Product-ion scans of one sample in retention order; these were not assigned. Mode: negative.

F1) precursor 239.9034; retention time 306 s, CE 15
++ [5-30%] | 130.9079; 132.9045; 134.9028; 146.9608; 179.9774; 207.8586; 222.8548; 224.8622
+++ [>30%] | 63.9617; 130.9659; 144.8897; 150.9162; 152.9140; 175.1005

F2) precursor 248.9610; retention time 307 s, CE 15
+++ [>30%] | 112.9839; 112.9981; 133.0677; 142.9025; 164.0238; 176.8948; 187.8866; 208.8653

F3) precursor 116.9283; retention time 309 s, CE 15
++ [5-30%] | 57.9120; 69.9066; 76.9069; 95.0784; 109.9754; 113.8553
+++ [>30%] | 95.0254; 99.9256; 116.9285

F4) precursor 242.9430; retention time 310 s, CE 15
++ [5-30%] | 82.9102; 120.0457; 134.9559; 146.9617; 156.8903; 226.8745
+++ [>30%] | 94.9806; 99.0807; 116.9290; 117.9276; 130.9658; 133.9019; 151.9141; 156.8672; 174.9560; 183.1393; 207.8601; 208.8635; 209.8631; 224.8647; 225.8692

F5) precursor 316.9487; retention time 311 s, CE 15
++ [5-30%] | 112.9857; 146.9219; 208.8895; 229.8975; 273.8168
+++ [>30%] | 116.9278; 145.9131; 174.0981; 209.8752; 226.8733; 227.2249; 227.8876; 228.8911; 248.9068; 277.0920; 302.8040

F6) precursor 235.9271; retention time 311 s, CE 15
+++ [>30%] | 94.0296; 101.9408; 102.0100; 102.9475; 106.0663; 146.9131; 149.0579; 157.9810; 159.8914; 162.9102; 169.9868; 216.8597; 220.8571; 221.8557

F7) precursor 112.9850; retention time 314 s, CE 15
+++ [>30%] | 61.3489; 61.6570; 64.2056; 85.8877; 93.3280; 99.9246; 101.2320; 111.4430

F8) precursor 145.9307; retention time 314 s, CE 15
+++ [>30%] | 107.9500

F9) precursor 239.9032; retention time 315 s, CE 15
++ [5-30%] | 86.9734; 132.9021; 134.9016; 146.9592; 205.8604; 207.8629; 220.8583; 221.8610; 225.8671
+++ [>30%] | 87.9811; 118.9642; 132.9065; 148.8957; 149.9080; 150.9129; 150.9162; 161.8955; 162.8941; 207.8577

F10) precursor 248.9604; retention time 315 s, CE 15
+++ [>30%] | 116.9269; 134.0055; 156.9081; 162.0905; 185.8730; 211.8664

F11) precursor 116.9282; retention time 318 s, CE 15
++ [5-30%] | 101.9244
+++ [>30%] | 51.6774; 99.9252; 116.9280

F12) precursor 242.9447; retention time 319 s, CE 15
++ [5-30%] | 116.9276
+++ [>30%] | 78.9573; 102.9696; 131.9694; 145.8906; 147.8927; 151.0785; 174.9605; 207.8593; 213.0129; 226.8690

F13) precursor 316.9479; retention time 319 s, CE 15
++ [5-30%] | 63.9022; 99.9253; 228.8676; 272.8750
+++ [>30%] | 112.9853; 136.9300; 136.9380; 182.8770; 208.8640; 209.8727; 210.8809; 225.1850; 227.8818; 230.8907; 273.7856; 282.8009

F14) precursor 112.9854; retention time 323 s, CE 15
+++ [>30%] | 99.9224

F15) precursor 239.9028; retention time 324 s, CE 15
++ [5-30%] | 77.9704; 102.9737; 130.9673; 131.8973; 132.9088; 136.9368; 149.9072; 149.9110; 172.9874; 173.1435; 179.9494; 194.9015; 195.0343; 195.9042; 220.8607; 221.8626; 225.1980
+++ [>30%] | 62.0184; 192.8271

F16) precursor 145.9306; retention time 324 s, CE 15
+++ [>30%] | 97.7014

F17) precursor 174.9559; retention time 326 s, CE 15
+++ [>30%] | 86.9746; 118.9666; 130.9678; 146.9586

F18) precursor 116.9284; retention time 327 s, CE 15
+++ [>30%] | 99.9251

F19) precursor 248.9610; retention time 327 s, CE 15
++ [5-30%] | 134.0064; 165.9798
+++ [>30%] | 78.3806; 112.9876

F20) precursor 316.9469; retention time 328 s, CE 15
++ [5-30%] | 113.9872; 136.9243; 174.9514; 180.9221; 206.8732; 227.8779; 227.8874; 258.9021; 271.8774; 272.8804
+++ [>30%] | 112.9854; 208.8688; 228.8916

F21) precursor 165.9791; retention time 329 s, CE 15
+ [<5%] | 50.9056; 136.0016; 148.9019
++ [5-30%] | 51.0196; 57.9749; 93.9670; 127.9529; 135.0081; 149.9939; 163.9642
+++ [>30%] | 134.0062; 165.9789

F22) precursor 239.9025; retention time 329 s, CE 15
++ [5-30%] | 131.8956; 152.9062; 174.9534
+++ [>30%] | 76.9688; 86.9760; 132.9034; 133.9081; 148.8999; 150.9172; 155.0705; 164.8955; 222.8596

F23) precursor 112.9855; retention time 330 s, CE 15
+++ [>30%] | 99.9257

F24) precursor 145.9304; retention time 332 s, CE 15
+++ [>30%] | 59.6036; 100.0393

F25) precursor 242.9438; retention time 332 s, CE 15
+++ [>30%] | 86.9761; 118.9670; 125.9423; 130.9682; 131.9706; 132.9730; 133.9085; 148.9675; 152.9150; 167.8930; 208.8652; 209.8569; 209.8696; 223.8546; 226.8313; 226.8756; 227.8750

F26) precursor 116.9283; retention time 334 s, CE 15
++ [5-30%] | 62.0849
+++ [>30%] | 70.1063; 99.9260; 116.9277

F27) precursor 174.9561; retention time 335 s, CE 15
+++ [>30%] | 54.0780; 146.9623

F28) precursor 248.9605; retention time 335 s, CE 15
+++ [>30%] | 95.0112; 136.9342; 148.0875; 180.0998; 180.9086; 184.8747; 201.8758

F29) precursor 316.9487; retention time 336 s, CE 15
++ [5-30%] | 112.9862; 180.0620; 180.8792; 204.9314; 208.8700; 226.8749; 230.8887; 231.8158
+++ [>30%] | 99.9248; 136.9316; 210.8843; 227.8909; 228.8918

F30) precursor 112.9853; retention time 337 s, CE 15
+++ [>30%] | 57.0286; 57.0783; 78.0944; 99.9267; 104.0016; 109.9696

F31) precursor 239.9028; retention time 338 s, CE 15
++ [5-30%] | 76.9711; 78.9584; 93.0325; 126.1592; 132.9046; 152.9113; 160.8931; 161.8930; 174.9579; 192.8940; 206.8448; 223.8583
+++ [>30%] | 130.9681; 148.8985; 150.9145; 193.9732

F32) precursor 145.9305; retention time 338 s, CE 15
++ [5-30%] | 99.9244
+++ [>30%] | 60.4991; 107.0474

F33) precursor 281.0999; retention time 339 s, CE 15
++ [5-30%] | 108.0211; 134.0072; 149.9064; 151.1117; 181.0763; 191.9204; 192.9091; 194.1285; 207.8570; 213.1156; 214.1169; 245.8221
+++ [>30%] | 123.0808; 247.8192

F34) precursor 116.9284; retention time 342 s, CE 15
++ [5-30%] | 70.0052
+++ [>30%] | 99.9254; 100.9257; 116.9294

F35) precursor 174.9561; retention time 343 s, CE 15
+++ [>30%] | 93.0988; 138.9990; 144.7582

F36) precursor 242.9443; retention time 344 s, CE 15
+++ [>30%] | 74.0119; 78.9570; 86.9789; 116.9255; 130.9660; 147.8881; 149.8995; 175.0988; 178.0607; 200.8538; 226.8759

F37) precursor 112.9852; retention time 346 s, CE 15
+++ [>30%] | 99.9265

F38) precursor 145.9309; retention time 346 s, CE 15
+++ [>30%] | 119.9557; 134.0157; 134.9112

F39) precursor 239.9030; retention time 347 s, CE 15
++ [5-30%] | 93.0360; 125.0448; 130.9706; 131.9083; 132.9036; 149.9079; 174.9544
+++ [>30%] | 86.9757; 102.9707; 130.9637; 137.0955; 147.9032; 150.9167; 166.9133; 207.8571; 222.0415; 222.8633

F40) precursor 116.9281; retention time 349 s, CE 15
++ [5-30%] | 61.9857; 64.9004; 99.0349; 108.9323
+++ [>30%] | 59.0858; 68.9516; 81.1078; 99.9261; 116.9282

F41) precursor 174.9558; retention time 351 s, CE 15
+++ [>30%] | 130.9612; 130.9654; 159.0440; 159.8931

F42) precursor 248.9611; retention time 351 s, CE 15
++ [5-30%] | 159.8904; 194.0727
+++ [>30%] | 121.0913; 125.0595; 133.0535; 160.8930; 162.0552; 219.0664; 236.0973

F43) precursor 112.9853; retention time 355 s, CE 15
++ [5-30%] | 80.9251
+++ [>30%] | 97.9328; 99.9247

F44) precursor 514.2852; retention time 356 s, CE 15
+ [<5%] | 124.0076; 134.9015; 159.0703; 174.9507; 174.9556; 175.8709; 212.0446; 221.8769; 243.9672; 247.1178; 254.0810; 265.8286; 282.2188; 318.2515; 353.8273; 371.9463; 380.8353; 395.7364; 423.9942; 437.2198; 439.8267
+++ [>30%] | 514.2862

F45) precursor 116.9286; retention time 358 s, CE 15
++ [5-30%] | 116.9278
+++ [>30%] | 78.9615; 99.9264; 100.9279

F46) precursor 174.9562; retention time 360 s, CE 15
+++ [>30%] | 86.9751; 118.1579; 118.9673; 146.9602

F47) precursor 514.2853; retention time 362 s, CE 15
+ [<5%] | 62.9186; 106.9800; 124.0067
+++ [>30%] | 514.2859

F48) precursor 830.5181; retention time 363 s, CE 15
++ [5-30%] | 78.9597; 255.2278; 282.2535; 327.2351; 480.3102; 762.4936; 763.5075; 764.5275; 765.5235; 769.6265; 771.5831; 772.5867; 772.6437; 812.5048
+++ [>30%] | 279.2321; 281.2484; 283.2644; 762.5149; 770.5670; 771.6424; 830.5070; 830.5249

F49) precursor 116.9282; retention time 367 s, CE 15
++ [5-30%] | 100.9261; 101.9252
+++ [>30%] | 99.9252; 116.9283

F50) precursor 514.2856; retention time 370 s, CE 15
+ [<5%] | 514.3804
+++ [>30%] | 514.2858

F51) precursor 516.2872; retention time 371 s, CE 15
+++ [>30%] | 515.2891; 516.2873

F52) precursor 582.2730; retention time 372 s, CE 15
+ [<5%] | 517.2885
++ [5-30%] | 515.2883; 516.2871; 582.2730
+++ [>30%] | 514.2853

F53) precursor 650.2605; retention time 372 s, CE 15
+ [<5%] | 517.2874; 536.2677; 582.2710; 583.2812
++ [5-30%] | 516.2861
+++ [>30%] | 514.2852; 515.2885

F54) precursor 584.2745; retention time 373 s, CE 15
+ [<5%] | 517.2778; 518.2853; 537.2731; 584.2683
++ [5-30%] | 514.2838; 517.2898
+++ [>30%] | 515.2883; 516.2858

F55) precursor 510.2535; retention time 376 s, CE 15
+ [<5%] | 80.9643; 368.2579; 380.2618; 400.2826; 410.2662; 422.1049; 507.3033
++ [5-30%] | 79.9568; 353.2496; 370.2741; 384.2933; 394.2752; 396.2915; 412.2874; 414.3031; 430.2969; 448.3057; 450.3239
+++ [>30%] | 106.9801; 124.0071; 496.2745; 510.2529

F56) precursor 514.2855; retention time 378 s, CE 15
+ [<5%] | 513.2731
+++ [>30%] | 514.2854

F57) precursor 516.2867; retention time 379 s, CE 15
++ [5-30%] | 515.2679
+++ [>30%] | 515.2877; 516.2852

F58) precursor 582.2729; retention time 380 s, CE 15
+ [<5%] | 116.0445; 174.9576; 436.2541; 459.1794; 490.3347; 535.2459; 536.2611; 536.2731
++ [5-30%] | 512.2705; 514.2622; 515.2697; 515.2900; 516.2859; 582.2728
+++ [>30%] | 513.2728; 514.2842

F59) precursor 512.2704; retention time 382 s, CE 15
+ [<5%] | 124.0073
+++ [>30%] | 512.2707

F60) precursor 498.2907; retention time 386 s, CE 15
+ [<5%] | 100.0015; 124.0083
+++ [>30%] | 498.2910

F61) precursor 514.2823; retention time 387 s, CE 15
+++ [>30%] | 124.0075

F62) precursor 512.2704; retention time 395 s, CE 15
+ [<5%] | 124.0076
+++ [>30%] | 512.2706

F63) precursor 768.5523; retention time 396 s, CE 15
+ [<5%] | 78.9578; 140.0109; 196.0379; 280.2374; 307.2544; 307.2646; 481.3109; 482.3121; 766.5475
++ [5-30%] | 259.2442; 260.2482; 279.2334; 281.2491; 285.2710; 306.2525; 480.3098
+++ [>30%] | 283.2647; 284.2684; 303.2333; 304.2363; 305.2486; 768.5515

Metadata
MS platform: Waters SYNAPT G2-S
